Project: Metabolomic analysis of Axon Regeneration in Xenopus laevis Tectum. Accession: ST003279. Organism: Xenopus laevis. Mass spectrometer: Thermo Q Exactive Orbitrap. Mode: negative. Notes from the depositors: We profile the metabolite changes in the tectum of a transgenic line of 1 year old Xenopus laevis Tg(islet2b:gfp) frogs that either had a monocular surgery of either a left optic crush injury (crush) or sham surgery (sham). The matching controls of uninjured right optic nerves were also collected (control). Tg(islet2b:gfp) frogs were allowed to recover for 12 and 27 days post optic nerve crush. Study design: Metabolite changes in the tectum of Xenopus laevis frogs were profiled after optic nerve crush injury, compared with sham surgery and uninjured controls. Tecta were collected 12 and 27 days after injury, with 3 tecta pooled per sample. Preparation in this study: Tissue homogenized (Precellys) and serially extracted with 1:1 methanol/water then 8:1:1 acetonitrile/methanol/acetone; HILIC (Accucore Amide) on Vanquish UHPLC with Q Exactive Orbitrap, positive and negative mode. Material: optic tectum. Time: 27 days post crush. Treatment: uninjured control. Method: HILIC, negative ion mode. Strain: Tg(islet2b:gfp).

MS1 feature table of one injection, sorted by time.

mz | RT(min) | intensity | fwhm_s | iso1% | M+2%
189.9310 | 2.14 | 1.2e4 | 4 | - | -
196.9466 | 2.14 | 1.1e4 | 5 | - | -
264.9347 | 2.14 | 1.1e4 | 4 | - | -
332.9223 | 2.14 | 9.7e3 | 7 | - | -
325.1845 | 2.14 | 9.5e3 | 4 | - | -
179.9021 | 2.14 | 9.4e3 | 10 | - | -
180.8780 | 2.14 | 9.2e3 | 19 | - | -
384.9359 | 2.14 | 8.1e3 | 5 | - | -
102.9556 | 2.14 | 7.0e3 | 4 | - | -
159.8444 | 2.14 | 6.6e3 | 6 | - | -
119.9459 | 2.14 | 6.4e3 | 5 | - | -
258.9161 | 2.14 | 6.4e3 | 4 | - | -
170.9435 | 2.14 | 6.2e3 | 23 | - | -
171.8703 | 2.14 | 5.9e3 | 12 | - | -
469.7129 | 2.14 | 5.7e3 | 12 | - | -
126.8799 | 2.14 | 5.7e3 | 9 | - | -
252.1088 | 2.14 | 5.0e3 | 13 | - | -
288.0880 | 2.14 | 4.8e3 | 10 | - | -
214.8796 | 2.14 | 4.4e3 | 6 | - | -
174.8642 | 2.14 | 4.1e3 | 7 | - | -
230.7662 | 2.14 | 4.0e3 | 20 | - | -
395.1759 | 2.14 | 3.9e3 | 6 | - | -
116.9274 | 2.14 | 3.5e3 | 10 | - | -
146.9650 | 2.14 | 3.4e3 | 5 | - | -
419.2206 | 2.14 | 3.4e3 | 7 | - | -
311.9558 | 2.14 | 3.3e3 | 7 | - | -
112.9724 | 2.14 | 3.2e3 | 6 | - | -
518.0747 | 2.14 | 3.2e3 | 24 | - | -
256.8221 | 2.14 | 3.1e3 | 9 | - | -
419.0846 | 2.14 | 3.1e3 | 7 | - | -
179.8407 | 2.14 | 3.1e3 | 20 | - | -
408.1794 | 2.14 | 2.8e3 | 21 | - | -
145.9408 | 2.14 | 2.8e3 | 8 | - | -
459.1767 | 2.14 | 2.7e3 | 23 | - | -
253.8269 | 2.14 | 2.6e3 | 10 | - | -
316.7268 | 2.14 | 2.5e3 | 37 | - | -
179.8405 | 2.14 | 2.5e3 | 14 | - | -
199.7986 | 2.14 | 2.4e3 | 20 | - | -
163.9074 | 2.14 | 2.1e3 | 13 | - | -
301.1001 | 2.14 | 1.8e3 | 18 | - | -
161.8644 | 2.14 | 1.8e3 | 27 | - | -
174.0877 | 2.14 | 1.7e3 | 22 | - | -
319.9790 | 2.14 | 1.7e3 | 8 | - | -
156.8725 | 2.14 | 1.6e3 | 8 | - | -
87.7147 | 2.18 | 2.7e3 | 19 | - | -
471.7098 | 2.18 | 1.9e3 | 12 | - | -
194.9881 | 2.19 | 2.4e4 | 21 | - | -
187.8938 | 2.19 | 9.4e3 | 47 | - | -
259.0013 | 2.19 | 8.8e3 | 48 | - | -
172.0913 | 2.19 | 7.9e3 | 10 | - | -
173.8284 | 2.19 | 5.2e3 | 31 | - | -
197.8136 | 2.19 | 3.5e3 | 14 | - | -
212.8818 | 2.19 | 2.9e3 | 10 | - | -
269.7462 | 2.19 | 2.7e3 | 18 | - | -
228.7986 | 2.19 | 2.2e3 | 19 | - | -
202.8690 | 2.19 | 1.7e3 | 16 | - | -
212.8985 | 2.19 | 1.5e3 | 8 | - | -
177.8648 | 2.21 | 3.5e4 | 44 | - | -
189.8575 | 2.21 | 2.4e4 | 4 | - | -
138.0046 | 2.21 | 1.6e4 | 10 | - | -
210.8837 | 2.21 | 5.6e3 | 44 | - | -
248.8024 | 2.21 | 4.2e3 | 46 | - | -
247.8502 | 2.21 | 2.9e3 | 6 | - | -
180.9725 | 2.23 | 2.0e4 | 5 | - | -
137.0082 | 2.23 | 1.2e4 | 6 | - | -
104.9527 | 2.23 | 5.3e3 | 6 | - | -
94.9239 | 2.23 | 4.2e3 | 8 | - | -
107.9846 | 2.23 | 2.7e3 | 6 | - | -
126.9794 | 2.23 | 2.4e3 | 5 | - | -
220.1000 | 2.23 | 2.3e3 | 14 | - | -
124.9540 | 2.23 | 2.1e3 | 23 | - | -
260.9164 | 2.23 | 1.8e3 | 6 | - | -
423.2230 | 2.23 | 1.5e3 | 6 | - | -
142.8957 | 2.25 | 3.7e4 | 22 | - | -
167.8360 | 2.25 | 3.3e4 | 50 | - | -
181.8603 | 2.25 | 1.0e4 | 21 | - | -
168.8748 | 2.26 | 2.1e3 | 13 | - | -
231.9837 | 2.26 | 1.6e3 | 10 | - | -
222.8297 | 2.26 | 1.5e3 | 10 | - | -
159.8679 | 2.28 | 1.1e4 | 6 | - | -
192.8396 | 2.28 | 2.1e3 | 17 | - | -
158.8700 | 2.32 | 1.0e4 | 64 | - | -
172.0831 | 2.32 | 5.3e3 | 17 | - | -
82.9529 | 2.33 | 4.3e4 | 13 | - | -
128.9586 | 2.33 | 3.3e4 | 5 | - | -
84.9499 | 2.33 | 1.7e4 | 16 | - | -
102.9557 | 2.33 | 1.6e4 | 5 | - | -
196.9465 | 2.33 | 9.0e3 | 4 | - | -
118.0135 | 2.33 | 7.9e3 | 6 | - | -
98.9478 | 2.33 | 2.9e3 | 14 | - | -
131.0352 | 2.33 | 2.5e3 | 10 | - | -
179.8411 | 2.33 | 2.2e3 | 15 | - | -
202.8694 | 2.33 | 1.7e3 | 10 | - | -
112.9772 | 2.33 | 1.5e3 | 9 | - | -
172.0820 | 2.35 | 4.8e3 | 4 | - | -
87.7153 | 2.35 | 2.8e3 | 5 | - | -
112.9717 | 2.35 | 1.7e3 | 12 | - | -
992.7562 | 2.35 | 1.5e3 | 13 | - | -
186.1031 | 2.37 | 3.6e4 | 7 | - | -
68.9944 | 2.37 | 3.2e4 | 9 | - | -
180.8990 | 2.37 | 2.8e4 | 9 | - | -
158.8459 | 2.37 | 2.7e4 | 9 | - | -
138.0046 | 2.37 | 1.6e4 | 6 | - | -
224.8033 | 2.37 | 1.6e4 | 4 | - | -
235.9260 | 2.37 | 1.3e4 | 6 | - | -
172.0834 | 2.37 | 1.1e4 | 9 | - | -
182.8961 | 2.37 | 8.3e3 | 8 | - | -
312.7314 | 2.37 | 7.9e3 | 16 | 12 | 64
215.8682 | 2.37 | 7.3e3 | 16 | - | -
192.9284 | 2.37 | 6.1e3 | 5 | - | -
332.9223 | 2.37 | 5.3e3 | 10 | - | -
225.8971 | 2.37 | 5.0e3 | 8 | - | -
222.8111 | 2.37 | 4.9e3 | 8 | - | -
217.8653 | 2.37 | 4.8e3 | 6 | - | -
195.8050 | 2.37 | 4.8e3 | 14 | - | -
141.8672 | 2.37 | 3.9e3 | 7 | - | -
231.8292 | 2.37 | 3.7e3 | 28 | - | -
195.8156 | 2.37 | 3.5e3 | 8 | - | -
188.9326 | 2.37 | 3.4e3 | 7 | - | -
232.7639 | 2.37 | 3.2e3 | 12 | - | -
234.7613 | 2.37 | 2.6e3 | 24 | - | -
159.8779 | 2.37 | 2.6e3 | 8 | - | -
87.7169 | 2.37 | 2.6e3 | 9 | - | -
214.8326 | 2.37 | 2.6e3 | 8 | - | -
350.0080 | 2.37 | 2.0e3 | 19 | - | -
208.8371 | 2.37 | 1.9e3 | 16 | - | -
259.9882 | 2.37 | 1.5e3 | 8 | - | -
233.8273 | 2.40 | 3.6e3 | 28 | - | -
180.9725 | 2.42 | 3.8e4 | 4 | - | -
255.8223 | 2.42 | 3.2e4 | 9 | - | -
142.8957 | 2.42 | 3.1e4 | 10 | - | -
137.0082 | 2.42 | 3.0e4 | 4 | - | -
248.9606 | 2.42 | 2.7e4 | 4 | - | -
316.9481 | 2.42 | 1.1e4 | 9 | - | -
264.9347 | 2.42 | 9.7e3 | 6 | - | -
224.8033 | 2.42 | 9.1e3 | 7 | - | -
384.9358 | 2.42 | 8.0e3 | 10 | - | -
180.8130 | 2.42 | 4.9e3 | 9 | - | -
163.8462 | 2.42 | 3.8e3 | 17 | - | -
452.9234 | 2.42 | 3.1e3 | 22 | - | -
172.9406 | 2.42 | 2.8e3 | 16 | - | -
197.9628 | 2.42 | 2.5e3 | 13 | - | -
423.2230 | 2.42 | 2.5e3 | 17 | - | -
121.9430 | 2.42 | 2.4e3 | 13 | - | -
144.0558 | 2.42 | 1.9e3 | 31 | - | -
249.8482 | 2.42 | 1.8e3 | 9 | - | -
232.9317 | 2.42 | 1.8e3 | 7 | - | -
258.8192 | 2.42 | 1.7e3 | 16 | - | -
113.9888 | 2.42 | 1.7e3 | 7 | - | -
189.8916 | 2.44 | 2.8e3 | 23 | - | -
112.9967 | 2.44 | 2.7e3 | 17 | - | -
123.9103 | 2.44 | 1.9e3 | 6 | - | -
315.7346 | 2.44 | 1.6e3 | 5 | - | -
112.9897 | 2.44 | 1.5e3 | 5 | - | -
196.8534 | 2.45 | 2.5e3 | 6 | - | -
789.4371 | 2.45 | 2.2e3 | 17 | - | -
245.9888 | 2.47 | 5.0e3 | 86 | - | -
159.0067 | 2.47 | 1.7e3 | 27 | - | -
273.8276 | 2.49 | 2.0e3 | 20 | - | -
107.9927 | 2.51 | 3.0e4 | 7 | - | -
180.9724 | 2.51 | 2.3e4 | 4 | - | -
194.9881 | 2.51 | 2.2e4 | 14 | 10 | -
118.0135 | 2.51 | 7.2e3 | 5 | - | -
94.9239 | 2.51 | 4.1e3 | 5 | - | -
189.8920 | 2.51 | 3.9e3 | 18 | - | -
98.9478 | 2.51 | 2.9e3 | 14 | - | -
231.9837 | 2.51 | 1.8e3 | 6 | - | -
221.8523 | 2.51 | 1.8e3 | 4 | - | -
128.9586 | 2.52 | 2.9e4 | 5 | - | -
248.9606 | 2.52 | 1.7e4 | 6 | - | -
91.0040 | 2.52 | 1.6e4 | 4 | - | -
152.9246 | 2.52 | 8.7e3 | 26 | - | -
325.1846 | 2.52 | 7.5e3 | 15 | 32 | -
194.8552 | 2.52 | 6.4e3 | 89 | - | -
92.9268 | 2.52 | 5.6e3 | 7 | - | -
502.7142 | 2.52 | 1.7e3 | 7 | - | -
159.8686 | 2.54 | 3.0e4 | 10 | - | -
144.9909 | 2.54 | 2.6e4 | 27 | - | -
137.0082 | 2.54 | 1.8e4 | 4 | - | -
224.8033 | 2.54 | 1.4e4 | 6 | - | -
172.0911 | 2.54 | 1.4e4 | 5 | - | -
259.8165 | 2.54 | 1.3e4 | 6 | - | -
138.0046 | 2.54 | 1.2e4 | 9 | - | -
189.9311 | 2.54 | 1.2e4 | 5 | - | -
161.8417 | 2.54 | 1.2e4 | 6 | - | -
182.8961 | 2.54 | 8.0e3 | 6 | - | -
129.9748 | 2.54 | 7.8e3 | 5 | - | -
197.8026 | 2.54 | 7.5e3 | 12 | - | -
226.8013 | 2.54 | 7.4e3 | 5 | - | -
136.9089 | 2.54 | 6.2e3 | 6 | - | -
436.0717 | 2.54 | 4.1e3 | 6 | - | -
238.8582 | 2.54 | 3.6e3 | 32 | - | -
226.9783 | 2.54 | 3.4e3 | 32 | - | -
286.0900 | 2.54 | 3.3e3 | 10 | - | -
179.8413 | 2.54 | 2.8e3 | 7 | - | -
400.9097 | 2.54 | 2.8e3 | 10 | - | -
211.8305 | 2.54 | 2.7e3 | 20 | - | -
202.8691 | 2.54 | 2.6e3 | 21 | - | -
240.8553 | 2.54 | 2.4e3 | 12 | - | -
789.4536 | 2.54 | 2.2e3 | 24 | - | -
206.8398 | 2.54 | 2.2e3 | 7 | - | -
428.1217 | 2.54 | 1.5e3 | 17 | - | -
68.9944 | 2.56 | 4.0e4 | 10 | - | -
194.9881 | 2.56 | 2.6e4 | 4 | - | -
178.8798 | 2.56 | 1.5e4 | 27 | - | -
148.9516 | 2.56 | 9.2e3 | 10 | - | -
169.8344 | 2.56 | 7.6e3 | 31 | - | -
306.9668 | 2.56 | 4.2e3 | 15 | - | -
180.8117 | 2.56 | 4.1e3 | 16 | - | -
595.3260 | 2.56 | 3.0e3 | 15 | - | -
110.9327 | 2.56 | 2.7e3 | 9 | - | -
218.9862 | 2.56 | 2.1e3 | 31 | - | -
199.9208 | 2.56 | 1.7e3 | 19 | - | -
112.9816 | 2.59 | 1.1e4 | 5 | - | -
212.8985 | 2.59 | 2.1e3 | 15 | - | -
789.4237 | 2.61 | 2.7e3 | 8 | - | -
142.8957 | 2.63 | 3.2e4 | 10 | - | -
144.9909 | 2.63 | 2.6e4 | 4 | - | -
190.9967 | 2.63 | 2.3e3 | 69 | - | -
172.0833 | 2.65 | 9.3e3 | 15 | - | -
131.0353 | 2.65 | 2.7e3 | 8 | - | -
118.9914 | 2.65 | 2.6e3 | 44 | - | -
87.7132 | 2.65 | 2.1e3 | 25 | - | -
190.9280 | 2.66 | 4.2e4 | 4 | - | -
381.1605 | 2.66 | 4.0e4 | 6 | - | -
186.1031 | 2.66 | 3.9e4 | 6 | - | -
257.8194 | 2.66 | 3.6e4 | 4 | - | -
180.9725 | 2.66 | 3.6e4 | 7 | - | -
255.8223 | 2.66 | 3.6e4 | 4 | - | -
128.9586 | 2.66 | 3.1e4 | 5 | - | -
200.1189 | 2.66 | 3.0e4 | 6 | - | -
159.8686 | 2.66 | 2.5e4 | 8 | - | -
180.8991 | 2.66 | 2.4e4 | 4 | - | -
441.6816 | 2.66 | 2.1e4 | 8 | - | -
248.9606 | 2.66 | 2.0e4 | 4 | - | -
135.9700 | 2.66 | 2.0e4 | 25 | - | -
439.6845 | 2.66 | 2.0e4 | 8 | - | -
173.0844 | 2.66 | 1.9e4 | 16 | - | -
186.0014 | 2.66 | 1.3e4 | 5 | - | -
309.9586 | 2.66 | 1.3e4 | 4 | - | -
383.1575 | 2.66 | 1.3e4 | 6 | - | -
178.8148 | 2.66 | 1.2e4 | 8 | - | -
259.8165 | 2.66 | 1.2e4 | 5 | - | -
300.0969 | 2.66 | 1.1e4 | 7 | - | -
189.9311 | 2.66 | 1.1e4 | 4 | - | -
161.8416 | 2.66 | 1.1e4 | 5 | - | -
316.9482 | 2.66 | 1.0e4 | 5 | - | -
166.8325 | 2.66 | 1.0e4 | 5 | - | -
437.6878 | 2.66 | 9.9e3 | 5 | - | -
197.8026 | 2.66 | 9.6e3 | 13 | - | -
264.9347 | 2.66 | 7.7e3 | 6 | - | -
146.9378 | 2.66 | 7.4e3 | 4 | - | -
232.1090 | 2.66 | 7.2e3 | 15 | - | -
191.8546 | 2.66 | 6.2e3 | 5 | - | -
298.0966 | 2.66 | 5.7e3 | 14 | - | -
195.8054 | 2.66 | 5.4e3 | 4 | - | -
321.1030 | 2.66 | 4.7e3 | 5 | - | -
467.7159 | 2.66 | 4.5e3 | 5 | - | -
469.7129 | 2.66 | 4.4e3 | 5 | - | -
308.9644 | 2.66 | 4.2e3 | 5 | - | -
181.8369 | 2.66 | 3.9e3 | 3 | - | -
195.8166 | 2.66 | 3.6e3 | 6 | - | -
219.0903 | 2.66 | 3.5e3 | 10 | - | -
146.9651 | 2.66 | 3.0e3 | 12 | - | -
118.9297 | 2.66 | 2.9e3 | 5 | - | -
238.9317 | 2.66 | 2.8e3 | 5 | - | -
265.8511 | 2.66 | 2.5e3 | 12 | - | -
228.7986 | 2.66 | 1.9e3 | 17 | - | -
188.9327 | 2.66 | 1.9e3 | 5 | - | -
172.0972 | 2.66 | 1.8e3 | 9 | - | -
157.8703 | 2.68 | 4.1e4 | 24 | - | -
84.9499 | 2.68 | 4.1e4 | 7 | - | -
68.9944 | 2.68 | 4.1e4 | 7 | - | -
177.8648 | 2.68 | 3.3e4 | 8 | - | -
194.9881 | 2.68 | 2.8e4 | 7 | - | -
344.9793 | 2.68 | 2.4e4 | 126 | - | -
107.9927 | 2.68 | 1.9e4 | 6 | - | -
298.9432 | 2.68 | 1.7e4 | 76 | - | -
125.8981 | 2.68 | 1.6e4 | 25 | - | -
246.8051 | 2.68 | 1.4e4 | 42 | - | -
244.8068 | 2.68 | 1.4e4 | 37 | - | -
262.9762 | 2.68 | 1.4e4 | 39 | - | -
98.9056 | 2.68 | 1.1e4 | 31 | - | -
138.0046 | 2.68 | 1.1e4 | 6 | - | -
181.8603 | 2.68 | 9.4e3 | 17 | - | -
180.8780 | 2.68 | 9.2e3 | 15 | - | -
127.8963 | 2.68 | 7.5e3 | 15 | - | -
108.9345 | 2.68 | 7.4e3 | 16 | - | -
129.9748 | 2.68 | 6.9e3 | 5 | - | -
387.0783 | 2.68 | 6.4e3 | 7 | - | -
180.9887 | 2.68 | 6.2e3 | 80 | - | -
209.0614 | 2.68 | 6.0e3 | 6 | - | -
229.7908 | 2.68 | 4.6e3 | 5 | - | -
384.9359 | 2.68 | 4.0e3 | 5 | - | -
275.8243 | 2.68 | 3.1e3 | 7 | - | -
167.9004 | 2.68 | 2.9e3 | 23 | - | -
468.0782 | 2.68 | 2.6e3 | 15 | - | -
512.2952 | 2.68 | 2.4e3 | 10 | - | -
267.7483 | 2.68 | 2.3e3 | 7 | - | -
251.1151 | 2.68 | 2.0e3 | 23 | - | -
269.7461 | 2.68 | 1.7e3 | 10 | - | -
112.9824 | 2.70 | 1.4e4 | 6 | - | -
163.9074 | 2.70 | 1.9e3 | 17 | - | -
68.9944 | 2.75 | 3.3e4 | 4 | - | -
294.9824 | 2.77 | 1.6e4 | 105 | 11 | -
172.0830 | 2.77 | 8.3e3 | 7 | - | -
88.9868 | 2.77 | 1.9e3 | 7 | - | -
208.9875 | 2.79 | 1.1e4 | 50 | - | -
362.9701 | 2.79 | 5.2e3 | 77 | - | -
198.8080 | 2.82 | 3.8e4 | 6 | - | -
180.9725 | 2.82 | 3.7e4 | 3 | - | -
248.9606 | 2.82 | 2.2e4 | 4 | - | -
316.9481 | 2.82 | 1.3e4 | 6 | - | -
172.0909 | 2.82 | 1.1e4 | 10 | - | -
129.9748 | 2.82 | 9.1e3 | 3 | - | -
146.9378 | 2.82 | 8.3e3 | 4 | - | -
264.9348 | 2.82 | 8.2e3 | 6 | - | -
471.7101 | 2.82 | 5.2e3 | 10 | - | -
126.9040 | 2.82 | 4.1e3 | 10 | - | -
197.9628 | 2.82 | 2.2e3 | 14 | - | -
188.9326 | 2.82 | 2.2e3 | 12 | - | -
182.8099 | 2.82 | 2.0e3 | 12 | - | -
144.9226 | 2.82 | 1.9e3 | 10 | - | -
419.2208 | 2.82 | 1.6e3 | 15 | - | -
133.8747 | 2.82 | 1.5e3 | 7 | - | -
190.9280 | 2.84 | 3.6e4 | 4 | - | -
128.9586 | 2.84 | 3.6e4 | 4 | - | -
307.9610 | 2.84 | 3.5e4 | 9 | - | -
142.8957 | 2.84 | 3.3e4 | 9 | - | -
196.8109 | 2.84 | 3.0e4 | 8 | - | -
107.9927 | 2.84 | 2.6e4 | 12 | - | -
194.9882 | 2.84 | 2.5e4 | 10 | - | -
336.0781 | 2.84 | 2.4e4 | 36 | - | -
105.9593 | 2.84 | 2.0e4 | 21 | - | -
135.9700 | 2.84 | 2.0e4 | 10 | - | -
186.0014 | 2.84 | 1.8e4 | 5 | - | -
328.1282 | 2.84 | 1.7e4 | 32 | - | -
178.8149 | 2.84 | 1.7e4 | 9 | - | -
178.8798 | 2.84 | 1.7e4 | 13 | - | -
345.1837 | 2.84 | 1.5e4 | 14 | - | -
172.0910 | 2.84 | 1.5e4 | 25 | - | -
102.9557 | 2.84 | 1.4e4 | 6 | - | -
172.0835 | 2.84 | 1.4e4 | 5 | - | -
224.8034 | 2.84 | 1.4e4 | 12 | - | -
224.9826 | 2.84 | 1.3e4 | 31 | - | -
309.9587 | 2.84 | 1.2e4 | 13 | - | -
114.9887 | 2.84 | 1.1e4 | 120 | - | -
98.9056 | 2.84 | 1.1e4 | 16 | - | -
260.1407 | 2.84 | 9.3e3 | 13 | - | -
118.0135 | 2.84 | 9.0e3 | 8 | - | -
180.8780 | 2.84 | 8.6e3 | 13 | - | -
392.1927 | 2.84 | 7.6e3 | 8 | - | -
92.9268 | 2.84 | 6.5e3 | 10 | - | -
265.1482 | 2.84 | 6.2e3 | 32 | - | -
252.1089 | 2.84 | 5.4e3 | 4 | - | -
192.9284 | 2.84 | 5.2e3 | 9 | - | -
201.1223 | 2.84 | 5.0e3 | 9 | - | -
179.9800 | 2.84 | 4.6e3 | 5 | - | -
154.9228 | 2.84 | 4.0e3 | 4 | - | -
121.9120 | 2.84 | 3.9e3 | 27 | - | -
484.2645 | 2.84 | 3.1e3 | 9 | - | -
789.4436 | 2.84 | 3.1e3 | 4 | - | -
90.0086 | 2.84 | 2.7e3 | 25 | - | -
216.8768 | 2.84 | 2.7e3 | 5 | - | -
267.9533 | 2.84 | 2.6e3 | 9 | - | -
239.7933 | 2.84 | 2.5e3 | 29 | - | -
429.1452 | 2.84 | 2.2e3 | 8 | - | -
112.9720 | 2.84 | 2.0e3 | 36 | - | -
456.6742 | 2.84 | 2.0e3 | 10 | - | -
297.1533 | 2.84 | 1.8e3 | 12 | - | -
409.1918 | 2.84 | 1.7e3 | 5 | - | -
197.7789 | 2.84 | 1.5e3 | 14 | - | -
112.9915 | 2.84 | 1.5e3 | 15 | - | -
248.9733 | 2.86 | 3.3e3 | 34 | - | -
447.6729 | 2.87 | 1.9e3 | 6 | - | -
258.0552 | 2.87 | 1.5e3 | 12 | - | -
789.4180 | 2.89 | 3.1e3 | 15 | - | -
254.0123 | 2.89 | 2.2e3 | 10 | - | -
124.9540 | 2.89 | 1.7e3 | 9 | - | -
280.9832 | 2.89 | 1.5e3 | 12 | - | -
508.7051 | 2.91 | 3.5e3 | 12 | - | -
87.7153 | 2.91 | 2.3e3 | 35 | - | -
186.1031 | 2.93 | 3.7e4 | 5 | - | -
139.0010 | 2.93 | 3.4e4 | 9 | - | -
142.8957 | 2.93 | 2.6e4 | 4 | - | -
128.9586 | 2.93 | 2.5e4 | 5 | - | -
197.8129 | 2.93 | 1.1e4 | 6 | - | -
195.8051 | 2.93 | 7.7e3 | 19 | - | -
156.0559 | 2.93 | 7.3e3 | 8 | - | -
321.1029 | 2.93 | 6.2e3 | 5 | - | -
413.6502 | 2.93 | 4.7e3 | 6 | - | -
195.8036 | 2.93 | 4.2e3 | 14 | - | -
286.0895 | 2.93 | 2.9e3 | 10 | - | -
110.9327 | 2.93 | 2.7e3 | 18 | - | -
172.0937 | 2.93 | 2.7e3 | 9 | - | -
84.9571 | 2.93 | 2.0e3 | 6 | - | -
164.8376 | 2.93 | 1.7e3 | 12 | - | -
123.9103 | 2.93 | 1.6e3 | 14 | - | -
261.1440 | 2.93 | 1.6e3 | 4 | - | -
84.9894 | 2.94 | 1.3e4 | 6 | - | -
